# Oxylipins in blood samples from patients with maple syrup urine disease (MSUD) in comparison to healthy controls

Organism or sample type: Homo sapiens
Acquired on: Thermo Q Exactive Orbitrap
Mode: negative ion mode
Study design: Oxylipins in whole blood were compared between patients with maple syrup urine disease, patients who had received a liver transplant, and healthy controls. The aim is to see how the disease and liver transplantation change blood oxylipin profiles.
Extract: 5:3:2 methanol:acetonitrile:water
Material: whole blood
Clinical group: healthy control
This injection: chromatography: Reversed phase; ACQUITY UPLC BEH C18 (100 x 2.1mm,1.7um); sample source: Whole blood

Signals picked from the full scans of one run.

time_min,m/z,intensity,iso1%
0.69,405.761,2.4e5,-
0.69,192.989,2.4e5,-
0.69,305.064,2.3e5,-
0.69,370.778,2.3e5,-
0.69,119.946,2.2e5,-
0.69,317.890,2.2e5,-
0.69,221.975,2.2e5,-
0.69,454.653,2.2e5,-
0.69,438.632,2.1e5,-
0.69,626.481,1.9e5,-
0.69,220.991,1.9e5,-
0.69,292.927,1.9e5,-
0.69,350.886,1.8e5,-
0.69,462.591,5.0e5,-
0.69,436.635,5.0e5,-
0.69,378.723,4.9e5,-
0.69,688.384,4.6e5,-
0.69,288.769,4.6e5,-
0.69,253.999,4.6e5,-
0.69,477.921,4.6e5,-
0.69,602.471,4.5e5,-
0.69,670.413,4.5e5,-
0.69,654.438,4.5e5,-
0.69,419.963,4.5e5,-
0.69,154.880,4.5e5,-
0.69,491.898,4.5e5,-
0.69,276.077,4.2e5,-
0.69,403.988,4.1e5,-
0.69,470.580,4.1e5,-
0.69,692.378,4.1e5,-
0.69,160.940,4.1e5,-
0.69,586.497,4.0e5,-
0.69,732.365,3.9e5,-
0.69,304.791,3.9e5,-
0.69,257.934,3.8e5,-
0.69,716.391,3.7e5,-
0.69,356.711,3.7e5,-
0.69,362.749,3.6e5,-
0.69,201.124,3.6e5,-
0.69,566.528,3.5e5,-
0.69,452.656,3.5e5,-
0.69,512.564,3.5e5,-
0.69,686.386,3.5e5,-
0.69,730.368,3.4e5,-
0.69,551.854,3.4e5,-
0.69,520.549,3.4e5,-
0.69,556.492,3.3e5,-
0.69,208.845,3.3e5,-
0.69,454.606,3.3e5,-
0.69,490.599,3.2e5,-
0.69,459.950,3.2e5,-
0.69,380.009,3.2e5,-
0.69,492.596,3.2e5,-
0.69,268.802,3.2e5,-
0.69,493.895,3.2e5,-
0.69,430.643,3.2e5,-
0.69,380.721,3.1e5,-
0.69,549.856,3.1e5,-
0.69,306.741,3.0e5,-
0.69,189.004,3.0e5,-
0.69,746.342,3.0e5,-
0.69,315.893,2.9e5,-
0.69,638.463,2.9e5,-
0.69,734.362,2.8e5,-
0.69,380.673,2.8e5,-
0.69,386.018,2.8e5,-
0.69,114.893,2.7e5,-
0.69,183.035,2.7e5,-
0.69,618.445,2.7e5,-
0.69,536.523,2.6e5,-
0.69,230.810,2.6e5,-
0.69,362.899,2.6e5,-
0.69,277.927,2.6e5,-
0.69,554.495,2.5e5,-
0.69,225.986,2.5e5,-
0.69,272.992,2.5e5,-
0.69,140.011,2.4e5,-
0.69,714.393,2.4e5,-
0.69,494.593,2.2e5,-
0.69,438.679,2.2e5,-
0.69,212.839,2.2e5,-
0.69,461.947,2.2e5,-
0.69,243.957,2.2e5,-
0.69,282.896,2.1e5,-
0.69,625.786,2.1e5,-
0.69,201.967,2.0e5,-
0.69,253.010,1.9e5,-
0.70,186.045,4.9e5,-
0.70,288.966,3.8e5,-
0.70,197.067,3.2e5,-
0.70,568.525,2.9e5,-
0.70,396.648,2.9e5,-
0.70,362.702,2.8e5,-
0.70,290.962,2.6e5,-
0.70,564.530,2.6e5,-
0.70,416.667,2.3e5,-
0.70,245.114,2.3e5,-
0.70,535.880,2.2e5,-
0.70,308.098,2.1e5,-
0.70,288.120,5.0e5,-
